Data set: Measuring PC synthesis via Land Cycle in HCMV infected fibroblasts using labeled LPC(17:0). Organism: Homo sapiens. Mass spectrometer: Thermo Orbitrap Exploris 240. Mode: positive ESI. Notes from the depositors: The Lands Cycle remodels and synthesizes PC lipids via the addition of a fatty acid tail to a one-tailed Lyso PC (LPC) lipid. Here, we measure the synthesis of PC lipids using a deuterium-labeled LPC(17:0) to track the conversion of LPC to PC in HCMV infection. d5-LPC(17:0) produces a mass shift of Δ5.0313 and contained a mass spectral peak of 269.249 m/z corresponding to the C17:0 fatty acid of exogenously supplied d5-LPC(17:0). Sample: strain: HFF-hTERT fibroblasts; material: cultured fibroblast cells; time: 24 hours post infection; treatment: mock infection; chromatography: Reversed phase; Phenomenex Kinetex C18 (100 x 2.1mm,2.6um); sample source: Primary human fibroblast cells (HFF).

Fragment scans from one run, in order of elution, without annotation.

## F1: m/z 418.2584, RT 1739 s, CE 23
<masses>57.3822 58.1607 64.6600 88.5044 179.8306 208.2340 238.6318 319.6414</masses>
<heights>0.72 0.82 1.00 0.84 0.80 0.78 0.74 0.68</heights>

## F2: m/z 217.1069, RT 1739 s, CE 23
<masses>116.8855 128.0777 135.9669 143.1659 194.8925 198.0159 212.9154 217.1066</masses>
<heights>0.24 0.19 0.22 0.19 0.20 0.20 0.24 1.00</heights>

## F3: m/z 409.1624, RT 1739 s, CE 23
<masses>51.7134 51.9490 68.2426 71.2655 73.4227 77.5358 103.5417 122.7316 177.4225 221.4133 352.1105 409.1626</masses>
<heights>0.26 0.23 0.25 0.26 0.26 0.26 0.28 0.27 0.24 0.25 0.22 1.00</heights>

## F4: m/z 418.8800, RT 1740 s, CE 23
<masses>100.0459 109.1042 112.0407 117.9977 170.0213 267.3065 280.7133 282.9056 337.1280 343.2445 350.8918</masses>
<heights>0.77 0.67 0.70 0.77 0.82 0.86 0.77 0.92 0.80 0.73 1.00</heights>

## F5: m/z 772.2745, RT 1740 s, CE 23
<masses>150.9401 162.9928 210.0237 292.9951 303.3008</masses>
<heights>0.77 0.90 0.80 0.93 1.00</heights>

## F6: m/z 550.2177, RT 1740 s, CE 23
<masses>103.9838 443.4817 532.1613 542.9395</masses>
<heights>0.83 0.98 1.00 0.87</heights>

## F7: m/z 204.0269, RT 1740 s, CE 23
<masses>46.0638 83.9296 85.0191 91.0106 204.0270</masses>
<heights>0.14 0.14 0.15 0.13 1.00</heights>

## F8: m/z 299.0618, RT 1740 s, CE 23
<masses>63.9152 152.0517 198.8535 225.1269 255.8793 258.9745 285.0108 299.0621</masses>
<heights>0.69 0.73 0.83 0.71 0.63 0.71 0.66 1.00</heights>

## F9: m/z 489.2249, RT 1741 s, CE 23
<masses>100.0260 122.0689 333.6797 397.3133 489.2248</masses>
<heights>0.08 0.06 0.08 0.07 1.00</heights>

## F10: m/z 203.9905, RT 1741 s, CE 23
<masses>72.9889 203.9904</masses>
<heights>0.14 1.00</heights>

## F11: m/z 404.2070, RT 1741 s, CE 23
<masses>50.0508 54.6064 64.8256 99.1950 100.7613 127.2699 135.4747 169.7139 176.2652 331.7876</masses>
<heights>0.76 0.71 0.88 0.77 0.75 1.00 0.83 0.73 0.80 0.74</heights>

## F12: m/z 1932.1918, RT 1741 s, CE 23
<masses>171.6421 266.0390 306.6316 383.3824 706.3529 708.6891 727.9789 901.7570 1714.7159</masses>
<heights>0.90 0.73 0.82 0.96 1.00 0.83 0.74 0.76 0.94</heights>

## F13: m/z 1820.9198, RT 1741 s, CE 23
<masses>165.5973 231.0429 239.1346 403.7177 422.8166 457.4359 468.3968 676.2541</masses>
<heights>0.81 0.82 0.85 0.89 0.95 0.81 1.00 0.84</heights>

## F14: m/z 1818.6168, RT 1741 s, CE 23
<masses>154.0222 190.2945 244.2191 346.4624 347.2549 401.6321 413.9195 450.4142 470.2943 541.6050 616.2159 796.4785</masses>
<heights>0.79 0.73 0.77 0.74 0.73 0.77 0.81 1.00 0.86 0.79 0.81 0.80</heights>

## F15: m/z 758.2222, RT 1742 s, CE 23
<masses>80.9480 84.9957 149.0449 167.0555 221.0849 225.0434 239.0953 278.1276 281.0510 295.1042 299.0616 341.0181 355.0699 359.0297 415.0366 429.0883 475.0150 503.1071 650.9696 758.2206</masses>
<heights>0.06 0.04 0.12 0.11 0.15 0.10 0.19 0.05 0.34 0.07 1.00 0.09 0.47 0.31 0.47 0.69 0.04 0.56 0.07 0.11</heights>

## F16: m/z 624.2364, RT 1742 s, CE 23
<masses>88.9480 260.9516 270.2159 543.4227</masses>
<heights>0.87 0.89 0.86 1.00</heights>

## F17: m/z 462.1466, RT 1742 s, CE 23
<masses>53.3990 87.6911 177.6757</masses>
<heights>0.79 1.00 0.90</heights>

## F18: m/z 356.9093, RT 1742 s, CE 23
<masses>91.0575 171.8925 287.0072</masses>
<heights>0.49 0.41 1.00</heights>

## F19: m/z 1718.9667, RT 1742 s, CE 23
<masses>155.5941 254.0257 427.5271 624.9535 775.9605 960.0135 1080.4229 1104.3704 1602.6711</masses>
<heights>0.87 0.84 0.76 0.83 0.79 0.81 0.81 1.00 0.98</heights>

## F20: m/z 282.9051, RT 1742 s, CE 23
<masses>87.1031 112.8871 112.9952 127.0425 172.1689 179.8839 192.1682</masses>
<heights>0.93 1.00 0.97 0.90 0.96 0.86 0.93</heights>

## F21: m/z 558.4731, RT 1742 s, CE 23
<masses>69.8999 152.8641 164.8916 167.1380 210.0613 217.1427 552.2945</masses>
<heights>1.00 0.89 0.73 0.78 0.87 0.80 0.89</heights>

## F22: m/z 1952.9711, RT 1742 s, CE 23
<masses>177.1374 207.5511 441.5491 516.0321 969.7906 1012.1241 1187.0464 1222.6466 1283.6415 1656.9932 1696.0160</masses>
<heights>0.76 0.75 1.00 0.85 0.86 0.84 0.82 0.79 0.73 0.82 0.76</heights>

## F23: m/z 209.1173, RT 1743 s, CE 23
<masses>135.0804 209.1172</masses>
<heights>0.67 1.00</heights>

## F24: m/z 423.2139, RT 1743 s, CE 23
<masses>201.1023 255.7171 305.3526 423.2141</masses>
<heights>0.11 0.10 0.11 1.00</heights>

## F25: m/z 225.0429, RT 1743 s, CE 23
<masses>56.0531 151.0361 151.9349 225.0429</masses>
<heights>0.25 0.21 0.21 1.00</heights>

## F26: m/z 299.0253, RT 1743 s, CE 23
<masses>50.9124 103.8944 217.9308</masses>
<heights>1.00 0.96 0.89</heights>

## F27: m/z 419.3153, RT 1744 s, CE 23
<masses>50.0531 53.0858 59.4525 61.5222 66.7121 72.1436 134.9832 135.6919 205.6727 384.2638</masses>
<heights>0.78 0.78 0.69 0.70 0.86 0.79 1.00 0.75 0.88 0.83</heights>

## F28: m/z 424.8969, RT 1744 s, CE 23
<masses>197.9609 254.1078</masses>
<heights>0.81 1.00</heights>

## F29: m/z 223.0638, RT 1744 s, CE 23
<masses>56.9519 223.0636</masses>
<heights>0.19 1.00</heights>

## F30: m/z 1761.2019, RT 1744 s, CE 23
<masses>196.6430 340.2313 562.8232 691.5742 1154.1635 1324.4484 1490.9800 1534.4945 1544.9088</masses>
<heights>0.83 0.89 0.90 0.92 0.92 0.95 1.00 0.92 1.00</heights>

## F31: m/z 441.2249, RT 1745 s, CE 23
<masses>203.0849 205.1001 217.8820 243.9432 441.2245</masses>
<heights>0.21 0.05 0.04 0.05 1.00</heights>

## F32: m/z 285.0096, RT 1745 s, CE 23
<masses>73.0541 104.0011 167.0387 244.7520</masses>
<heights>0.82 0.84 1.00 0.97</heights>

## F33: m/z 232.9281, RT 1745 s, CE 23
<masses>84.9478 122.8410 139.0241 189.1367 203.0117 214.9178 226.2660</masses>
<heights>0.63 0.67 0.59 0.76 0.63 1.00 0.71</heights>

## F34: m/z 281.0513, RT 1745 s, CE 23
<masses>50.5090 58.0176 121.3677 134.4711 199.2461 274.4024</masses>
<heights>0.83 0.76 0.86 1.00 0.87 0.79</heights>

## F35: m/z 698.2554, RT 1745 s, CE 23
<masses>80.9480 88.9781 105.8567 199.1245 204.2591 212.1778 221.0845 225.0426 234.7837 239.0952 295.1023 299.0622 369.1223 621.3671 636.9417 655.0499</masses>
<heights>0.48 0.64 0.47 0.40 0.40 0.38 0.64 0.59 0.34 0.91 0.74 0.45 1.00 0.42 0.39 0.44</heights>

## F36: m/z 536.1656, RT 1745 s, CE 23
<masses>65.9368 88.0974 150.9756 281.0516 293.8734 299.0617 419.4391 469.1785 503.1062</masses>
<heights>0.21 0.23 0.24 0.53 0.24 1.00 0.21 0.26 0.25</heights>

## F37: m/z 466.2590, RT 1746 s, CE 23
<masses>115.0896 135.9715 185.7813 190.1719 229.8543 244.0833 257.2796</masses>
<heights>0.78 0.89 0.79 0.79 0.77 0.81 1.00</heights>

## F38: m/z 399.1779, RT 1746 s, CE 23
<masses>80.9749 86.9169 124.0406 202.0653 345.9531 399.1779</masses>
<heights>0.02 0.02 0.03 0.04 0.02 1.00</heights>

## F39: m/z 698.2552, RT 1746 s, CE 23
<masses>74.8620 83.5297 127.2992 131.2916 442.7460</masses>
<heights>0.90 1.00 0.96 0.85 0.87</heights>

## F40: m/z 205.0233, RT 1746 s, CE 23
<masses>129.0340 141.1484 167.7943 205.0235</masses>
<heights>0.09 0.12 0.09 1.00</heights>

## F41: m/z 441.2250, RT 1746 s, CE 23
<masses>84.9956 108.0951 111.0516 176.1913 202.8914 295.7926 324.3228</masses>
<heights>0.75 0.75 0.81 0.93 0.75 0.79 1.00</heights>

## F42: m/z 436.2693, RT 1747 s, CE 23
<masses>60.7282 79.2541 83.3349 98.9741 103.8803 108.3007 117.9556 125.7968 258.4381 262.4713</masses>
<heights>0.88 0.85 0.84 0.83 0.81 0.86 1.00 0.86 0.97 0.86</heights>

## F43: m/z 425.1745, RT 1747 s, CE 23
<masses>58.0356 65.8998 72.9466 100.9963 101.0952 228.9388 425.1726</masses>
<heights>0.49 0.53 0.54 0.57 0.60 0.55 1.00</heights>

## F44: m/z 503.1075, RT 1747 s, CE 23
<masses>53.9469 58.9718 167.0553 281.0506 299.0615 415.0370</masses>
<heights>0.34 0.32 0.48 0.60 1.00 0.93</heights>

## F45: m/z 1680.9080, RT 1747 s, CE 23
<masses>154.9600 158.8074 184.6069 318.6891 484.1980 492.0195 836.8943 1147.8123 1351.0375</masses>
<heights>0.94 0.91 0.89 0.87 0.98 1.00 0.89 0.91 0.98</heights>

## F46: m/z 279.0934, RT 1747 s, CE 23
<masses>59.2534 68.9026 87.2934 93.9933 125.7156 213.4412 279.0927</masses>
<heights>0.20 0.27 0.26 0.23 0.27 0.24 1.00</heights>

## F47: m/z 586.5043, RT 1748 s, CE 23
<masses>156.1023 210.0739 305.1570 309.3394</masses>
<heights>0.97 0.93 0.89 1.00</heights>

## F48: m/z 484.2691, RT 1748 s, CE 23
<masses>54.0608 67.9276 147.9274 150.8936 236.9190 484.2715</masses>
<heights>0.47 0.51 0.51 0.47 0.41 1.00</heights>

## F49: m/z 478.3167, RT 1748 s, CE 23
<masses>80.0450 174.8221 225.2505 356.9724</masses>
<heights>0.97 1.00 0.80 0.87</heights>

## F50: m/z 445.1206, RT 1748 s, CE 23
<masses>60.9077 306.7442 359.0274 430.7133</masses>
<heights>0.38 0.39 1.00 0.46</heights>

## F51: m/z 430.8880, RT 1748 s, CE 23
<masses>66.9480 97.1116 191.9550 263.9930 271.8525 341.8674 343.0169 350.7451 361.0268</masses>
<heights>0.38 0.39 0.48 0.44 0.37 0.36 0.54 0.38 1.00</heights>
